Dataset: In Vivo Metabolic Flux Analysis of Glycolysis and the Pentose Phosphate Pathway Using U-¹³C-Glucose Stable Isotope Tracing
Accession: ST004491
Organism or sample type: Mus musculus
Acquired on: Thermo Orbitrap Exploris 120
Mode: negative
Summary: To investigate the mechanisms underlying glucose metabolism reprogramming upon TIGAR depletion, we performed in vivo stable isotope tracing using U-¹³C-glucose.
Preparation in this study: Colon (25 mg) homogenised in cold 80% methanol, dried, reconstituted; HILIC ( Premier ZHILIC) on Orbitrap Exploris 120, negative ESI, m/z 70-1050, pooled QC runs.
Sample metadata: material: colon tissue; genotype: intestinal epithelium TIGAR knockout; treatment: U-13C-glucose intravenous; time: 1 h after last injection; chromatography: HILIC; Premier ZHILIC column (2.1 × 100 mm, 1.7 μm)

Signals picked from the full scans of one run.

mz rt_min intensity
176.9811 2.45 2.4e5
203.0231 2.46 8.6e5
202.0263 2.46 7.7e5
89.0244 2.46 4.5e5
142.9986 2.46 4.1e5
222.0983 2.46 1.8e6
258.0750 2.46 1.3e6
128.0354 2.46 5.3e5
79.9573 2.46 3.7e5
285.0940 2.46 3.2e5
364.0874 2.47 2.4e5
112.0517 2.47 3.3e5
148.0438 2.48 6.3e5
233.9928 2.48 3.5e5
203.0866 2.48 2.8e5
106.9809 2.49 2.0e6
153.0056 2.49 1.9e6
79.9573 2.49 9.6e5
153.0017 2.49 5.4e5
80.9652 2.49 4.4e5
88.0404 2.49 3.5e5
130.0420 2.49 2.1e5
326.9939 2.49 6.1e5
202.0788 2.49 5.1e5
342.9677 2.49 2.9e5
85.0295 2.50 4.2e5
236.9799 2.50 9.4e5
129.0387 2.50 4.6e5
146.9660 2.50 3.4e5
130.0421 2.50 2.6e5
148.0438 2.51 1.3e6
290.0555 2.51 7.6e5
302.0732 2.51 3.7e5
134.8947 2.51 1.1e6
136.8917 2.52 3.4e5
254.0154 2.52 2.3e5
148.0438 2.52 1.2e6
116.9286 2.52 8.7e5
296.0083 2.52 2.3e5
85.0043 2.54 5.4e5
158.9391 2.54 3.6e5
146.9660 2.54 6.1e5
151.0612 2.55 3.4e5
168.8363 2.55 2.5e5
116.9286 2.56 1.0e6
141.0170 2.56 6.4e5
194.9059 2.56 4.3e5
173.0098 2.56 3.1e5
283.0286 2.57 2.3e5
343.0371 2.57 3.5e5
379.0039 2.57 2.5e5
119.9470 2.57 2.2e5
170.8333 2.58 4.0e5
146.9660 2.58 7.8e5
151.0612 2.58 4.2e5
172.8302 2.58 2.0e5
174.0249 2.59 2.4e5
174.0249 2.60 2.9e5
174.0020 2.60 2.5e5
88.0404 2.60 1.5e6
85.0043 2.60 4.4e5
318.0286 2.60 4.2e5
204.0480 2.60 3.9e5
201.0576 2.61 4.8e5
103.0401 2.61 1.2e6
204.0355 2.61 4.8e5
249.0787 2.61 2.6e5
191.0618 2.61 2.3e5
130.0510 2.61 2.2e5
373.0602 2.61 2.1e5
246.9781 2.61 2.5e5
193.0620 2.62 1.9e6
293.0335 2.62 5.1e5
192.0656 2.62 5.0e5
173.9626 2.62 2.6e5
310.0449 2.62 2.1e5
87.0088 2.62 1.5e6
201.0380 2.62 1.4e6
71.0139 2.62 1.4e6
294.0674 2.62 1.2e6
115.0207 2.62 8.3e5
297.0775 2.62 4.6e5
222.0119 2.62 4.2e5
100.9336 2.62 3.0e5
88.0121 2.62 2.6e5
277.0242 2.62 2.6e5
203.0866 2.63 1.3e6
188.0522 2.63 1.3e6
291.0572 2.63 1.2e6
74.0239 2.63 3.6e5
296.0435 2.63 3.1e5
243.9680 2.63 3.0e5
307.0348 2.63 2.4e5
261.0466 2.63 8.7e5
204.0481 2.63 8.5e5
201.0710 2.63 6.6e5
227.0324 2.63 5.4e5
270.9755 2.63 2.9e5
118.0309 2.63 2.6e5
264.0567 2.64 5.7e5
204.0355 2.64 4.6e5
217.0120 2.64 3.0e5
175.0248 2.64 1.1e6
134.0473 2.64 2.3e5
99.9258 2.64 2.1e5
142.9986 2.65 7.3e5
247.0136 2.65 2.4e5
171.0149 2.65 1.3e6
173.0092 2.65 7.8e5
256.0593 2.66 3.0e5
698.3715 2.66 2.1e5
175.0248 2.66 1.6e6
129.0194 2.66 1.6e6
191.0197 2.66 5.3e5
130.0874 2.66 5.1e5
78.9188 2.66 3.8e5
142.9986 2.66 9.2e5
174.0249 2.66 3.9e5
115.0037 2.66 3.4e5
80.9168 2.66 3.4e5
112.0517 2.66 3.2e5
85.0295 2.66 2.7e5
226.0124 2.66 2.1e5
171.0149 2.67 1.3e6
186.0456 2.67 1.2e6
293.1757 2.67 2.9e5
179.0561 2.68 2.0e5
171.9469 2.68 4.5e5
208.9859 2.68 2.7e5
247.0459 2.68 2.7e5
223.0395 2.69 5.7e5
231.0361 2.69 4.4e5
174.0250 2.69 3.7e5
171.0150 2.69 1.3e6
91.0311 2.70 2.0e6
222.0983 2.70 1.2e6
258.0750 2.70 8.5e5
187.0420 2.70 7.9e5
141.0170 2.71 5.6e5
146.9660 2.71 5.0e5
142.9986 2.72 3.6e5
141.0170 2.72 6.0e5
241.0467 2.72 2.4e5
73.0295 2.74 7.4e5
170.8333 2.74 5.5e5
168.8363 2.74 3.7e5
165.8373 2.74 2.8e5
174.0250 2.74 2.7e5
217.0030 2.74 1.1e6
429.1363 2.74 8.3e5
402.1173 2.74 5.0e5
313.0267 2.74 2.9e5
103.0401 2.75 1.0e6
73.0295 2.75 8.9e5
116.9286 2.75 1.2e6
163.8403 2.75 2.8e5
142.9986 2.77 3.0e5
146.9660 2.78 7.5e5
217.0031 2.78 1.2e6
130.0874 2.79 3.0e5
141.0170 2.79 7.3e5
85.0043 2.79 6.5e5
91.0311 2.79 5.7e5
172.8302 2.79 2.8e5
184.0102 2.79 2.3e5
119.9470 2.80 2.9e5
146.9660 2.80 7.3e5
158.9391 2.80 4.4e5
379.0039 2.80 4.3e5
359.0147 2.80 2.5e5
116.9286 2.80 1.3e6
142.9986 2.80 3.1e5
343.0371 2.81 6.9e5
130.0874 2.81 3.0e5
112.0517 2.83 2.7e5
184.0102 2.83 2.0e5
203.0231 2.84 1.2e6
117.0751 2.84 3.7e5
315.1413 2.84 3.6e5
400.0950 2.84 3.3e5
258.0834 2.85 1.9e6
217.0031 2.85 1.1e6
209.1547 2.85 2.7e5
203.0296 2.85 2.3e5
243.0180 2.85 9.9e5
91.0311 2.85 4.6e5
173.0092 2.85 3.8e5
340.0864 2.85 3.1e5
130.0874 2.85 3.0e5
198.0748 2.85 2.6e5
300.0395 2.86 9.8e5
158.9391 2.86 4.4e5
244.9426 2.86 2.3e5
209.1547 2.87 2.4e5
173.0092 2.87 3.5e5
168.8363 2.88 2.2e5
141.0170 2.89 7.3e5
146.9660 2.89 7.8e5
142.9986 2.89 3.3e5
103.0401 2.90 2.8e5
91.0311 2.90 3.2e5
112.0517 2.91 2.8e5
256.0594 2.91 4.5e5
103.0401 2.92 2.7e5
136.8920 2.92 2.7e5
189.0404 2.92 2.3e5
328.0454 2.93 5.8e5
116.9286 2.93 1.3e6
173.0092 2.93 3.7e5
206.0459 2.94 1.1e6
162.0561 2.94 3.9e5
99.0088 2.94 2.7e5
154.9474 2.94 2.4e5
112.0517 2.94 2.7e5
119.9470 2.94 3.1e5
85.0043 2.95 5.8e5
116.9286 2.96 1.4e6
172.8302 2.96 2.3e5
141.0170 2.96 9.2e5
174.0170 2.96 3.2e5
99.0088 2.96 2.9e5
129.0194 2.97 1.7e6
296.0082 2.97 1.0e6
170.8333 2.97 4.6e5
168.8363 2.97 3.0e5
112.0517 2.97 2.7e5
314.0189 2.97 2.2e5
217.0031 2.98 1.2e6
351.1126 2.98 2.4e5
87.0088 2.98 4.4e5
158.9391 2.98 4.3e5
173.0091 2.98 3.4e5
116.9286 2.99 1.2e6
350.1093 2.99 1.4e6
112.0517 2.99 2.8e5
173.0091 3.00 4.1e5
242.9270 3.01 2.6e5
311.1100 3.01 3.3e5
256.0677 3.02 1.5e6
146.9660 3.02 6.7e5
173.0092 3.02 4.5e5
142.9986 3.02 3.9e5
338.0709 3.02 2.9e5
232.0233 3.02 2.5e5
196.0591 3.02 2.4e5
91.0311 3.03 2.4e5
141.0170 3.04 1.0e6
142.9986 3.04 3.5e5
136.8920 3.04 2.6e5
165.0340 3.04 5.6e5
129.0194 3.06 6.9e5
91.0309 3.07 2.0e5
92.0345 3.08 8.2e5
202.0289 3.08 3.9e5
429.1363 3.08 2.1e5
322.0784 3.08 6.2e5
163.0401 3.08 3.8e5
344.0602 3.08 3.3e5
74.0248 3.08 3.2e5
130.0874 3.08 2.5e5
218.0225 3.08 2.2e5
262.0697 3.08 3.3e5
202.0485 3.08 3.0e5
87.0088 3.08 2.0e5
116.0354 3.09 2.2e5
116.9286 3.09 1.4e6
158.9391 3.10 4.5e5
91.0306 3.10 2.1e5
142.9986 3.10 2.9e5
119.9470 3.12 2.9e5
146.9660 3.13 9.1e5
116.0717 3.13 3.5e5
142.9986 3.13 3.2e5
283.0286 3.14 4.2e5
114.0561 3.14 2.7e5
143.9915 3.15 2.1e5
360.0715 3.17 7.8e5
154.9474 3.17 2.3e5
290.9451 3.17 2.0e5
141.0170 3.17 1.3e6
116.9725 3.17 2.6e5
181.0719 3.17 2.5e5
142.9986 3.17 3.5e5
92.0345 3.18 6.6e5
181.0718 3.19 3.9e5
92.9280 3.19 3.0e5
119.9470 3.19 5.9e5
176.9811 3.20 2.9e5
190.8592 3.20 2.3e5
94.9251 3.21 8.0e5
144.8664 3.21 4.7e5
146.8635 3.21 3.5e5
130.0874 3.21 2.3e5
156.9113 3.21 3.1e5
197.8079 3.22 1.4e6
153.8686 3.22 1.2e6
143.8685 3.22 3.3e5
221.9580 3.22 2.8e5
191.8585 3.22 2.8e5
145.8656 3.22 2.1e5
173.0091 3.22 1.9e6
215.0328 3.22 1.6e6
99.0088 3.22 1.5e6
170.8333 3.22 1.4e6
142.9986 3.22 1.3e6
186.9246 3.22 1.2e6
132.9002 3.22 1.1e6
195.8108 3.22 1.1e6
221.0529 3.22 8.3e5
199.8050 3.22 7.7e5
208.9858 3.22 5.8e5
216.0361 3.22 4.9e5
112.9881 3.22 4.3e5
218.0428 3.22 3.8e5
275.9960 3.22 3.6e5
174.8291 3.22 3.5e5
223.0499 3.22 3.1e5
258.8369 3.22 3.0e5
248.9769 3.22 3.0e5
236.7993 3.22 2.9e5
234.8023 3.22 2.7e5
226.0124 3.22 2.5e5
231.8028 3.22 2.3e5
138.8901 3.22 2.1e5
256.8363 3.22 2.0e5
194.9059 3.22 1.3e6
200.8062 3.22 1.0e6
198.8091 3.22 8.7e5
152.9366 3.22 7.8e5
202.8032 3.22 5.4e5
268.8010 3.22 4.4e5
219.0894 3.22 2.9e5
179.8571 3.22 2.9e5
152.8837 3.22 2.8e5
266.8039 3.22 2.6e5
180.8596 3.23 1.2e6
177.8600 3.23 7.8e5
174.8609 3.23 7.1e5
179.8601 3.23 4.9e5
133.8871 3.23 4.0e5
210.8423 3.23 3.3e5
255.8220 3.23 3.2e5
284.7749 3.23 3.2e5
176.8590 3.23 3.2e5
177.9032 3.23 3.1e5
257.8192 3.23 3.0e5
219.8454 3.23 2.9e5
150.8867 3.23 2.7e5
270.7980 3.23 2.7e5
286.7720 3.23 2.4e5
180.8559 3.23 2.3e5
221.8425 3.23 2.1e5
135.8948 3.23 1.9e6
202.0788 3.23 1.4e6
203.0866 3.23 8.7e5
178.8588 3.23 7.9e5
455.0851 3.23 3.3e5
272.8832 3.23 2.2e5
161.9027 3.23 2.1e5
181.8572 3.23 2.1e5
208.8452 3.23 2.1e5
160.8420 3.24 9.3e5
218.0863 3.24 7.7e5
219.0897 3.24 6.8e5
201.0710 3.24 4.2e5
110.8990 3.24 2.9e5
289.0696 3.24 2.0e5
220.0931 3.24 1.0e6
345.1779 3.24 5.4e5
217.0298 3.24 5.2e5
195.9058 3.24 3.7e5
199.0724 3.24 3.6e5
283.0298 3.24 2.0e5
350.1092 3.25 9.1e5
285.0455 3.25 4.0e5
176.8592 3.25 2.6e5
217.0484 3.26 1.1e6
404.1329 3.26 2.2e5
162.8394 3.26 7.6e5
219.0456 3.26 4.8e5
108.9020 3.26 4.1e5
194.9063 3.26 1.1e6
277.9313 3.26 4.3e5
330.9189 3.26 3.2e5
359.1248 3.26 2.9e5
172.9580 3.26 2.3e5
140.9758 3.27 3.2e5
394.9903 3.27 1.1e6
70.9461 3.27 2.9e5
257.9247 3.27 2.7e5
92.0345 3.28 7.9e5
99.9258 3.28 4.6e5
216.9649 3.28 2.9e5
78.9590 3.28 2.8e5
836.6743 3.28 2.1e5
197.9579 3.29 3.6e5
80.9652 3.29 1.8e6
836.0088 3.29 2.4e5
92.0345 3.30 1.1e6
128.0353 3.30 9.4e5
